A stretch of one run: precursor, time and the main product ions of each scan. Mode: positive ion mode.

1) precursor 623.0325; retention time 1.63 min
    m/z:204.973 i:3.4
    m/z:287.948 i:4.2
    m/z:289.941 i:6.2
    m/z:290.931 i:4.0
    m/z:311.948 i:3.8
    m/z:329.958 i:4.3
    m/z:331.953 i:12.6
    m/z:333.950 i:3.9
    m/z:351.961 i:7.8
    m/z:352.947 i:4.5
    m/z:353.949 i:4.2
    m/z:373.960 i:5.5
    m/z:391.977 i:3.3
    m/z:393.970 i:22.9
    m/z:395.969 i:5.4
    m/z:413.977 i:14.7
    m/z:415.971 i:13.0
    m/z:416.959 i:3.6
    m/z:455.985 i:20.9
    m/z:457.981 i:7.4
    m/z:475.992 i:25.8
    m/z:477.990 i:36.6
    m/z:478.987 i:5.8
    m/z:540.005 i:100.0
    m/z:541.013 i:11.8
    m/z:558.019 i:35.2
    m/z:559.021 i:4.9
    m/z:623.031 i:85.7

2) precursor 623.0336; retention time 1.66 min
    m/z:125.990 i:3.6
    m/z:269.937 i:5.3
    m/z:287.947 i:4.4
    m/z:289.943 i:7.4
    m/z:290.931 i:3.8
    m/z:291.936 i:4.2
    m/z:329.962 i:4.2
    m/z:331.954 i:12.8
    m/z:333.951 i:4.2
    m/z:351.962 i:8.1
    m/z:352.945 i:3.6
    m/z:353.957 i:6.0
    m/z:373.968 i:3.8
    m/z:393.970 i:23.0
    m/z:395.961 i:4.0
    m/z:413.977 i:13.5
    m/z:415.971 i:12.6
    m/z:416.962 i:3.6
    m/z:455.986 i:18.6
    m/z:457.986 i:5.7
    m/z:475.995 i:24.0
    m/z:477.988 i:38.2
    m/z:478.993 i:4.6
    m/z:540.005 i:100.0
    m/z:541.008 i:11.0
    m/z:558.017 i:31.4
    m/z:559.022 i:5.1
    m/z:623.032 i:88.5

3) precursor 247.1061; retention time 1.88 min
    m/z:117.043 i:4.8
    m/z:118.069 i:6.1
    m/z:130.063 i:7.3
    m/z:145.074 i:7.1
    m/z:157.079 i:20.3
    m/z:158.081 i:7.1
    m/z:167.051 i:4.2
    m/z:185.067 i:50.6
    m/z:185.107 i:6.4
    m/z:186.070 i:9.0
    m/z:189.061 i:5.1
    m/z:196.035 i:5.3
    m/z:196.937 i:5.7
    m/z:203.083 i:100.0
    m/z:204.060 i:4.1
    m/z:204.084 i:25.5
    m/z:204.143 i:4.4
    m/z:213.892 i:4.1
    m/z:227.133 i:4.3
    m/z:233.015 i:4.1
    m/z:247.106 i:11.3

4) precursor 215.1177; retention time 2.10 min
    m/z:110.054 i:4.0
    m/z:133.046 i:4.2
    m/z:134.058 i:4.2
    m/z:139.975 i:4.1
    m/z:144.086 i:4.7
    m/z:155.077 i:7.5
    m/z:157.080 i:5.7
    m/z:167.026 i:4.2
    m/z:168.088 i:7.7
    m/z:169.060 i:5.0
    m/z:169.089 i:5.0
    m/z:170.067 i:6.0
    m/z:170.090 i:7.5
    m/z:173.053 i:5.6
    m/z:173.073 i:14.6
    m/z:174.080 i:17.4
    m/z:186.087 i:4.5
    m/z:187.089 i:7.5
    m/z:187.127 i:4.3
    m/z:190.955 i:4.2
    m/z:199.123 i:4.2
    m/z:215.121 i:100.0

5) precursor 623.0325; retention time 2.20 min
    m/z:125.990 i:3.8
    m/z:287.947 i:4.1
    m/z:289.941 i:5.2
    m/z:290.926 i:6.2
    m/z:291.941 i:5.9
    m/z:329.956 i:4.0
    m/z:331.953 i:12.8
    m/z:333.949 i:5.5
    m/z:349.964 i:4.1
    m/z:351.963 i:11.0
    m/z:353.954 i:4.3
    m/z:373.964 i:3.9
    m/z:391.974 i:4.0
    m/z:393.972 i:28.0
    m/z:411.980 i:3.8
    m/z:413.978 i:16.5
    m/z:415.973 i:15.3
    m/z:416.956 i:4.0
    m/z:455.988 i:21.2
    m/z:457.984 i:7.3
    m/z:475.992 i:24.2
    m/z:477.989 i:48.7
    m/z:478.992 i:5.1
    m/z:540.006 i:100.0
    m/z:541.011 i:10.9
    m/z:558.017 i:33.3
    m/z:559.019 i:4.2
    m/z:623.032 i:92.9

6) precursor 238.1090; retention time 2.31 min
    m/z:103.057 i:13.1
    m/z:109.076 i:4.8
    m/z:114.060 i:4.8
    m/z:121.064 i:100.0
    m/z:122.062 i:9.4
    m/z:123.064 i:4.2
    m/z:140.118 i:4.6
    m/z:145.053 i:4.3
    m/z:152.074 i:6.6
    m/z:162.937 i:4.4
    m/z:164.138 i:4.3
    m/z:166.073 i:5.5
    m/z:168.921 i:5.8
    m/z:168.944 i:4.5
    m/z:170.072 i:4.6
    m/z:170.954 i:4.3
    m/z:180.959 i:6.6
    m/z:186.929 i:4.3
    m/z:190.956 i:11.7
    m/z:193.050 i:4.3
    m/z:197.109 i:4.3
    m/z:199.066 i:4.2
    m/z:210.077 i:5.3
    m/z:213.077 i:5.5
    m/z:216.977 i:13.8
    m/z:219.121 i:6.4
    m/z:227.894 i:4.4
    m/z:235.120 i:4.3

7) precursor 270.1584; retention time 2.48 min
    m/z:122.060 i:3.0
    m/z:138.053 i:6.0
    m/z:139.043 i:2.8
    m/z:142.029 i:1.7
    m/z:146.058 i:3.0
    m/z:150.055 i:8.0
    m/z:151.059 i:1.7
    m/z:165.059 i:1.7
    m/z:166.053 i:3.9
    m/z:168.065 i:1.6
    m/z:177.062 i:7.4
    m/z:178.125 i:1.7
    m/z:196.013 i:1.6
    m/z:196.061 i:8.1
    m/z:206.115 i:3.8
    m/z:214.102 i:2.3
    m/z:227.101 i:3.1
    m/z:228.113 i:3.9
    m/z:229.090 i:2.0
    m/z:229.125 i:1.8
    m/z:233.131 i:3.3
    m/z:234.114 i:5.1
    m/z:253.130 i:3.0
    m/z:254.138 i:2.0
    m/z:255.138 i:3.9
    m/z:268.092 i:2.2
    m/z:268.143 i:14.0
    m/z:270.158 i:100.0

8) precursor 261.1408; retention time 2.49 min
    m/z:98.098 i:5.7
    m/z:116.065 i:14.3
    m/z:117.076 i:8.1
    m/z:120.078 i:32.4
    m/z:129.070 i:6.3
    m/z:145.078 i:9.6
    m/z:147.076 i:10.7
    m/z:155.059 i:15.3
    m/z:157.077 i:10.6
    m/z:165.018 i:5.7
    m/z:169.060 i:6.3
    m/z:172.071 i:7.4
    m/z:172.087 i:9.2
    m/z:173.070 i:8.0
    m/z:183.053 i:26.4
    m/z:184.046 i:6.4
    m/z:184.067 i:7.6
    m/z:200.107 i:7.0
    m/z:201.026 i:10.6
    m/z:201.065 i:100.0
    m/z:201.125 i:11.2
    m/z:202.069 i:16.6
    m/z:216.982 i:8.1
    m/z:228.113 i:53.7
    m/z:229.106 i:10.4
    m/z:242.127 i:6.3
    m/z:244.131 i:6.0
    m/z:259.142 i:5.9

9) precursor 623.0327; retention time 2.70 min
    m/z:125.992 i:4.1
    m/z:269.937 i:4.0
    m/z:287.947 i:5.2
    m/z:289.942 i:6.8
    m/z:290.925 i:5.1
    m/z:291.936 i:4.0
    m/z:311.946 i:4.0
    m/z:329.958 i:4.1
    m/z:331.953 i:14.2
    m/z:333.947 i:5.1
    m/z:351.959 i:8.6
    m/z:353.952 i:5.6
    m/z:373.965 i:5.3
    m/z:391.973 i:4.9
    m/z:393.971 i:28.0
    m/z:395.967 i:4.1
    m/z:413.976 i:16.0
    m/z:415.977 i:17.1
    m/z:455.988 i:20.7
    m/z:457.979 i:6.1
    m/z:475.998 i:22.6
    m/z:477.989 i:38.9
    m/z:478.981 i:6.9
    m/z:540.006 i:100.0
    m/z:541.010 i:13.6
    m/z:558.017 i:35.1
    m/z:559.021 i:4.1
    m/z:623.030 i:95.7

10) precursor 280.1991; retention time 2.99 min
    m/z:95.063 i:4.4
    m/z:98.058 i:4.8
    m/z:121.030 i:8.1
    m/z:122.081 i:5.4
    m/z:124.117 i:4.1
    m/z:136.049 i:4.7
    m/z:149.024 i:100.0
    m/z:149.056 i:4.1
    m/z:150.033 i:7.1
    m/z:162.053 i:4.4
    m/z:176.071 i:5.8
    m/z:178.052 i:4.3
    m/z:179.065 i:4.1
    m/z:204.043 i:5.7
    m/z:207.141 i:3.7
    m/z:207.184 i:13.0
    m/z:208.065 i:3.4
    m/z:208.194 i:8.1
    m/z:218.075 i:3.8
    m/z:219.051 i:5.2
    m/z:219.086 i:3.5
    m/z:220.063 i:3.3
    m/z:222.073 i:4.5
    m/z:228.058 i:3.3
    m/z:234.189 i:11.4
    m/z:239.092 i:3.3
    m/z:261.197 i:3.9
    m/z:264.086 i:3.4

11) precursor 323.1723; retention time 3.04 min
    m/z:98.100 i:8.2
    m/z:103.050 i:5.7
    m/z:121.063 i:88.3
    m/z:122.064 i:13.5
    m/z:136.077 i:47.8
    m/z:140.071 i:5.1
    m/z:154.069 i:5.2
    m/z:160.112 i:5.5
    m/z:164.071 i:90.9
    m/z:165.044 i:7.3
    m/z:165.075 i:18.9
    m/z:176.107 i:7.7
    m/z:178.053 i:5.3
    m/z:182.084 i:11.2
    m/z:186.153 i:5.5
    m/z:192.109 i:5.8
    m/z:201.102 i:94.1
    m/z:202.106 i:18.1
    m/z:203.060 i:7.5
    m/z:203.120 i:100.0
    m/z:204.122 i:11.0
    m/z:215.087 i:6.4
    m/z:223.035 i:5.1
    m/z:243.118 i:5.7
    m/z:260.092 i:5.6
    m/z:321.131 i:14.0
    m/z:321.165 i:21.0
    m/z:323.177 i:40.4

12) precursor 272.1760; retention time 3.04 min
    m/z:104.051 i:6.8
    m/z:112.061 i:7.7
    m/z:112.076 i:8.6
    m/z:136.077 i:10.3
    m/z:137.107 i:9.0
    m/z:143.065 i:7.1
    m/z:144.043 i:22.7
    m/z:162.091 i:8.1
    m/z:176.069 i:7.5
    m/z:186.084 i:11.1
    m/z:187.088 i:8.8
    m/z:188.082 i:7.8
    m/z:189.100 i:15.0
    m/z:190.106 i:7.2
    m/z:191.086 i:9.8
    m/z:192.079 i:8.1
    m/z:198.089 i:7.7
    m/z:201.110 i:8.8
    m/z:208.181 i:7.3
    m/z:213.111 i:9.6
    m/z:214.095 i:23.6
    m/z:215.101 i:9.8
    m/z:229.102 i:12.4
    m/z:229.125 i:19.5
    m/z:242.127 i:8.3
    m/z:253.141 i:7.1
    m/z:258.148 i:9.1
    m/z:272.175 i:100.0

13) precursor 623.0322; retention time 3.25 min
    m/z:125.993 i:5.4
    m/z:245.934 i:4.4
    m/z:269.938 i:5.4
    m/z:287.946 i:5.1
    m/z:289.941 i:8.0
    m/z:290.929 i:4.3
    m/z:291.937 i:4.3
    m/z:311.950 i:5.3
    m/z:329.950 i:5.0
    m/z:331.955 i:13.1
    m/z:333.946 i:4.7
    m/z:351.957 i:10.8
    m/z:353.954 i:4.8
    m/z:391.977 i:5.0
    m/z:393.969 i:23.4
    m/z:395.965 i:5.9
    m/z:413.978 i:15.3
    m/z:415.974 i:19.5
    m/z:455.986 i:20.6
    m/z:457.983 i:8.0
    m/z:475.991 i:26.2
    m/z:477.989 i:38.8
    m/z:478.985 i:4.5
    m/z:493.999 i:4.6
    m/z:540.006 i:100.0
    m/z:541.010 i:14.5
    m/z:558.018 i:33.2
    m/z:623.032 i:94.7

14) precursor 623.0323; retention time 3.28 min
    m/z:125.990 i:3.6
    m/z:245.937 i:3.7
    m/z:269.935 i:4.9
    m/z:287.947 i:5.2
    m/z:289.943 i:8.3
    m/z:290.928 i:4.7
    m/z:291.937 i:6.3
    m/z:311.947 i:3.5
    m/z:331.953 i:10.6
    m/z:333.946 i:3.9
    m/z:351.962 i:9.8
    m/z:352.946 i:4.2
    m/z:353.955 i:4.9
    m/z:373.962 i:3.7
    m/z:393.968 i:23.1
    m/z:395.966 i:3.9
    m/z:413.977 i:13.7
    m/z:415.972 i:16.3
    m/z:455.986 i:21.0
    m/z:457.982 i:5.2
    m/z:475.994 i:23.7
    m/z:477.990 i:37.3
    m/z:478.988 i:4.7
    m/z:540.004 i:100.0
    m/z:541.007 i:11.5
    m/z:558.016 i:28.6
    m/z:559.019 i:3.4
    m/z:623.031 i:88.5

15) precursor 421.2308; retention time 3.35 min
    m/z:98.963 i:8.1
    m/z:114.122 i:6.7
    m/z:141.086 i:7.6
    m/z:145.061 i:6.7
    m/z:146.983 i:58.3
    m/z:159.091 i:8.4
    m/z:164.991 i:11.1
    m/z:203.045 i:22.5
    m/z:208.074 i:7.3
    m/z:221.055 i:43.6
    m/z:224.070 i:7.4
    m/z:231.147 i:10.5
    m/z:238.095 i:7.4
    m/z:250.107 i:6.5
    m/z:253.131 i:8.1
    m/z:259.112 i:8.0
    m/z:259.140 i:6.2
    m/z:269.130 i:12.0
    m/z:279.074 i:6.3
    m/z:280.098 i:6.7
    m/z:283.114 i:8.7
    m/z:295.111 i:29.6
    m/z:313.114 i:7.4
    m/z:321.140 i:100.0
    m/z:331.186 i:6.7
    m/z:341.106 i:13.5
    m/z:359.133 i:10.7
    m/z:364.136 i:9.4

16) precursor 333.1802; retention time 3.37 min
    m/z:121.064 i:4.3
    m/z:144.076 i:3.2
    m/z:185.094 i:3.7
    m/z:186.115 i:3.1
    m/z:214.080 i:4.2
    m/z:214.113 i:10.2
    m/z:215.084 i:3.3
    m/z:215.116 i:4.4
    m/z:227.120 i:21.6
    m/z:228.120 i:5.3
    m/z:230.106 i:3.4
    m/z:245.125 i:11.8
    m/z:246.126 i:5.6
    m/z:255.089 i:3.7
    m/z:255.114 i:3.9
    m/z:256.119 i:5.1
    m/z:273.120 i:100.0
    m/z:274.086 i:4.6
    m/z:274.124 i:25.3
    m/z:275.142 i:4.1
    m/z:291.079 i:3.2
    m/z:291.132 i:29.9
    m/z:292.144 i:4.4
    m/z:315.154 i:8.9
    m/z:316.177 i:3.2
    m/z:331.155 i:3.6
    m/z:331.189 i:4.4
    m/z:333.179 i:14.4

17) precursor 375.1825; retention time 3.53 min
    m/z:114.066 i:7.5
    m/z:136.077 i:8.5
    m/z:148.076 i:7.9
    m/z:162.083 i:8.0
    m/z:205.097 i:7.8
    m/z:214.097 i:9.8
    m/z:219.079 i:10.0
    m/z:227.115 i:18.7
    m/z:228.102 i:22.4
    m/z:248.986 i:10.2
    m/z:253.101 i:16.6
    m/z:255.111 i:35.6
    m/z:256.104 i:16.5
    m/z:258.031 i:8.5
    m/z:267.111 i:7.5
    m/z:273.123 i:100.0
    m/z:274.113 i:36.2
    m/z:285.123 i:17.1
    m/z:299.099 i:13.8
    m/z:313.115 i:19.9
    m/z:315.072 i:7.6
    m/z:315.129 i:60.4
    m/z:316.130 i:11.0
    m/z:333.136 i:8.4
    m/z:341.113 i:15.6
    m/z:342.104 i:8.5
    m/z:357.186 i:11.6
    m/z:359.123 i:9.6

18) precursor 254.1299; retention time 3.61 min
    m/z:105.074 i:32.0
    m/z:107.052 i:41.4
    m/z:115.056 i:43.0
    m/z:134.096 i:36.1
    m/z:144.079 i:52.5
    m/z:152.107 i:32.8
    m/z:157.070 i:70.5
    m/z:162.084 i:30.7
    m/z:170.074 i:34.8
    m/z:170.111 i:44.7
    m/z:171.093 i:45.9
    m/z:175.113 i:34.0
    m/z:176.076 i:33.6
    m/z:184.103 i:34.8
    m/z:185.109 i:52.9
    m/z:192.108 i:42.2
    m/z:197.106 i:51.7
    m/z:200.164 i:34.8
    m/z:207.178 i:31.1
    m/z:208.053 i:31.1
    m/z:210.109 i:52.5
    m/z:211.112 i:94.3
    m/z:212.078 i:45.1
    m/z:225.103 i:36.5
    m/z:226.131 i:100.0
    m/z:227.122 i:34.4
    m/z:230.108 i:37.7
    m/z:239.098 i:93.5

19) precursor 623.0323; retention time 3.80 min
    m/z:125.991 i:7.8
    m/z:269.933 i:3.9
    m/z:287.946 i:4.9
    m/z:289.943 i:9.0
    m/z:290.926 i:4.9
    m/z:291.937 i:4.2
    m/z:309.954 i:4.3
    m/z:311.952 i:4.3
    m/z:329.955 i:3.9
    m/z:331.954 i:14.2
    m/z:351.961 i:8.8
    m/z:353.955 i:5.1
    m/z:373.965 i:5.4
    m/z:393.968 i:25.3
    m/z:395.960 i:4.7
    m/z:413.975 i:17.9
    m/z:414.967 i:3.9
    m/z:415.972 i:16.8
    m/z:455.987 i:27.4
    m/z:457.981 i:8.0
    m/z:475.996 i:24.0
    m/z:477.988 i:38.5
    m/z:478.990 i:4.7
    m/z:540.005 i:100.0
    m/z:541.011 i:11.9
    m/z:558.018 i:37.8
    m/z:559.023 i:5.3
    m/z:623.031 i:91.0

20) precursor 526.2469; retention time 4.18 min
    m/z:109.095 i:12.6
    m/z:131.087 i:17.5
    m/z:158.081 i:60.0
    m/z:159.121 i:14.4
    m/z:183.118 i:14.5
    m/z:187.112 i:10.3
    m/z:197.132 i:57.2
    m/z:198.129 i:10.3
    m/z:199.147 i:11.3
    m/z:209.131 i:14.5
    m/z:211.148 i:26.0
    m/z:213.163 i:11.0
    m/z:223.146 i:16.1
    m/z:225.165 i:20.7
    m/z:227.145 i:17.2
    m/z:237.163 i:13.0
    m/z:241.159 i:24.2
    m/z:255.175 i:10.4
    m/z:317.226 i:25.3
    m/z:318.232 i:17.8
    m/z:335.237 i:100.0
    m/z:336.238 i:25.0
    m/z:353.243 i:22.5
    m/z:410.268 i:54.2
    m/z:411.274 i:21.2
    m/z:428.277 i:41.6
    m/z:429.278 i:15.4
    m/z:430.274 i:11.1

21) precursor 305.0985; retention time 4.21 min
    m/z:105.073 i:6.6
    m/z:107.086 i:12.8
    m/z:120.077 i:6.8
    m/z:121.061 i:7.7
    m/z:130.083 i:8.9
    m/z:146.087 i:5.9
    m/z:159.110 i:12.0
    m/z:161.095 i:6.2
    m/z:168.103 i:6.0
    m/z:171.092 i:9.1
    m/z:175.114 i:6.7
    m/z:176.147 i:5.9
    m/z:181.979 i:16.0
    m/z:185.125 i:8.9
    m/z:190.057 i:11.5
    m/z:199.987 i:9.1
    m/z:202.118 i:5.9
    m/z:231.106 i:8.3
    m/z:232.144 i:7.9
    m/z:236.122 i:8.2
    m/z:239.113 i:6.0
    m/z:241.083 i:6.8
    m/z:242.064 i:8.1
    m/z:245.063 i:6.3
    m/z:248.105 i:6.9
    m/z:262.161 i:11.0
    m/z:273.038 i:7.2
    m/z:305.100 i:100.0

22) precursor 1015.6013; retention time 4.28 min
    m/z:126.021 i:1.4
    m/z:208.067 i:1.3
    m/z:319.238 i:3.1
    m/z:337.251 i:16.7
    m/z:338.255 i:4.1
    m/z:355.262 i:1.1
    m/z:412.283 i:1.6
    m/z:430.289 i:1.7
    m/z:462.266 i:100.0
    m/z:463.167 i:1.2
    m/z:463.271 i:30.5
    m/z:464.274 i:14.8
    m/z:465.277 i:3.9
    m/z:480.277 i:37.5
    m/z:481.281 i:13.4
    m/z:482.282 i:5.7
    m/z:483.284 i:1.4
    m/z:498.288 i:20.8
    m/z:499.292 i:6.8
    m/z:500.290 i:2.1
    m/z:516.299 i:7.6
    m/z:517.301 i:2.0
    m/z:518.298 i:1.2
    m/z:520.267 i:1.8
    m/z:538.281 i:5.4
    m/z:539.285 i:1.9
    m/z:554.248 i:2.1

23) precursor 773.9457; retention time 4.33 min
    m/z:126.023 i:4.2
    m/z:147.109 i:3.9
    m/z:184.071 i:6.8
    m/z:227.124 i:5.0
    m/z:319.235 i:4.6
    m/z:335.238 i:3.7
    m/z:337.249 i:17.3
    m/z:338.246 i:5.5
    m/z:339.260 i:7.1
    m/z:397.179 i:5.8
    m/z:421.238 i:5.6
    m/z:426.268 i:4.0
    m/z:428.285 i:4.4
    m/z:446.292 i:6.4
    m/z:462.266 i:100.0
    m/z:463.264 i:29.5
    m/z:464.286 i:16.2
    m/z:480.213 i:8.2
    m/z:480.276 i:47.2
    m/z:481.282 i:13.2
    m/z:482.277 i:6.3
    m/z:498.290 i:26.2
    m/z:499.291 i:7.4
    m/z:516.300 i:15.1
    m/z:517.299 i:4.5
    m/z:520.267 i:4.8
    m/z:538.281 i:13.0
    m/z:554.240 i:6.8

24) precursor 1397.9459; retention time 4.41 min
    m/z:412.283 i:5.4
    m/z:413.288 i:1.6
    m/z:430.294 i:46.1
    m/z:431.297 i:13.6
    m/z:432.301 i:2.5
    m/z:448.304 i:47.3
    m/z:449.308 i:13.7
    m/z:450.312 i:2.5
    m/z:466.315 i:100.0
    m/z:467.318 i:28.4
    m/z:468.322 i:5.1
    m/z:931.627 i:46.5
    m/z:932.630 i:26.9
    m/z:933.633 i:9.3
    m/z:934.637 i:2.3

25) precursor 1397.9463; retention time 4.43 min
    m/z:337.248 i:1.2
    m/z:412.284 i:7.2
    m/z:413.288 i:1.9
    m/z:430.293 i:52.7
    m/z:431.296 i:15.1
    m/z:432.300 i:2.8
    m/z:448.304 i:52.8
    m/z:449.308 i:15.6
    m/z:450.311 i:2.5
    m/z:466.315 i:100.0
    m/z:467.319 i:28.2
    m/z:468.323 i:5.3
    m/z:931.626 i:27.7
    m/z:932.630 i:15.2
    m/z:933.636 i:5.5
    m/z:934.639 i:1.2

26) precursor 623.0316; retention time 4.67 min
    m/z:287.947 i:4.6
    m/z:289.942 i:6.1
    m/z:291.937 i:3.8
    m/z:331.954 i:10.0
    m/z:333.948 i:3.7
    m/z:351.960 i:9.2
    m/z:353.954 i:4.7
    m/z:373.961 i:4.3
    m/z:393.970 i:21.0
    m/z:413.975 i:14.4
    m/z:415.973 i:12.5
    m/z:455.988 i:17.3
    m/z:457.983 i:5.1
    m/z:475.992 i:20.6
    m/z:477.989 i:37.6
    m/z:478.989 i:3.9
    m/z:540.006 i:100.0
    m/z:541.012 i:11.3
    m/z:558.018 i:31.8
    m/z:559.019 i:3.9
    m/z:623.033 i:96.7

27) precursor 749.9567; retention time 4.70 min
    m/z:149.129 i:1.6
    m/z:175.150 i:1.4
    m/z:201.166 i:2.2
    m/z:208.064 i:2.8
    m/z:215.180 i:1.2
    m/z:288.125 i:1.1
    m/z:302.138 i:1.6
    m/z:321.254 i:1.4
    m/z:339.266 i:3.9
    m/z:340.269 i:1.3
    m/z:430.297 i:1.3
    m/z:464.125 i:1.1
    m/z:464.282 i:100.0
    m/z:465.285 i:33.1
    m/z:466.281 i:10.6
    m/z:467.284 i:2.4
    m/z:482.294 i:12.8
    m/z:483.299 i:3.6
    m/z:500.310 i:1.8
    m/z:522.283 i:1.1

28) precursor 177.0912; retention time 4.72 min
    m/z:103.061 i:4.5
    m/z:107.044 i:4.2
    m/z:115.055 i:13.4
    m/z:116.061 i:27.7
    m/z:117.066 i:4.5
    m/z:118.047 i:3.3
    m/z:128.064 i:16.5
    m/z:129.067 i:34.6
    m/z:130.047 i:3.1
    m/z:130.073 i:6.3
    m/z:131.085 i:75.3
    m/z:132.088 i:12.5
    m/z:133.031 i:10.1
    m/z:134.060 i:3.1
    m/z:135.042 i:100.0
    m/z:136.047 i:12.9
    m/z:141.058 i:11.1
    m/z:157.083 i:3.8
    m/z:159.082 i:7.3
    m/z:163.041 i:3.7

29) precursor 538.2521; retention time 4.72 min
    m/z:148.004 i:6.3
    m/z:179.141 i:1.4
    m/z:183.048 i:1.3
    m/z:187.089 i:2.4
    m/z:201.169 i:1.9
    m/z:239.183 i:1.4
    m/z:255.205 i:1.4
    m/z:321.255 i:2.2
    m/z:339.261 i:1.6
    m/z:341.267 i:1.8
    m/z:363.256 i:1.5
    m/z:412.279 i:1.4
    m/z:414.303 i:2.1
    m/z:464.280 i:1.4
    m/z:478.249 i:1.4
    m/z:486.261 i:3.7
    m/z:502.232 i:8.7
    m/z:502.315 i:1.9
    m/z:503.240 i:3.5
    m/z:504.289 i:4.6
    m/z:505.230 i:2.0
    m/z:520.238 i:21.0
    m/z:521.214 i:5.7
    m/z:521.240 i:5.6
    m/z:522.246 i:1.6
    m/z:536.224 i:1.3
    m/z:536.395 i:1.4
    m/z:538.252 i:100.0

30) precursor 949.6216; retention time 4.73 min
    m/z:126.025 i:1.8
    m/z:161.137 i:2.3
    m/z:189.169 i:1.8
    m/z:201.164 i:2.7
    m/z:208.065 i:3.0
    m/z:215.178 i:3.5
    m/z:229.160 i:1.7
    m/z:314.144 i:1.7
    m/z:339.264 i:4.9
    m/z:340.270 i:2.3
    m/z:412.284 i:6.2
    m/z:413.289 i:2.2
    m/z:414.304 i:8.5
    m/z:415.302 i:3.3
    m/z:430.292 i:4.9
    m/z:431.289 i:2.0
    m/z:432.305 i:3.2
    m/z:446.292 i:1.6
    m/z:448.306 i:2.9
    m/z:464.281 i:100.0
    m/z:465.285 i:34.2
    m/z:466.286 i:12.3
    m/z:467.287 i:2.1
    m/z:482.222 i:1.5
    m/z:482.293 i:7.3
    m/z:483.297 i:2.9
    m/z:488.295 i:1.5
    m/z:622.027 i:4.0

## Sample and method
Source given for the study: animalia
Mass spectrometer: maXis
Preparation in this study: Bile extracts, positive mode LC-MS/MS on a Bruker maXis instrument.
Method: positive mode LC-MS/MS, maXis
Material: bile
Title: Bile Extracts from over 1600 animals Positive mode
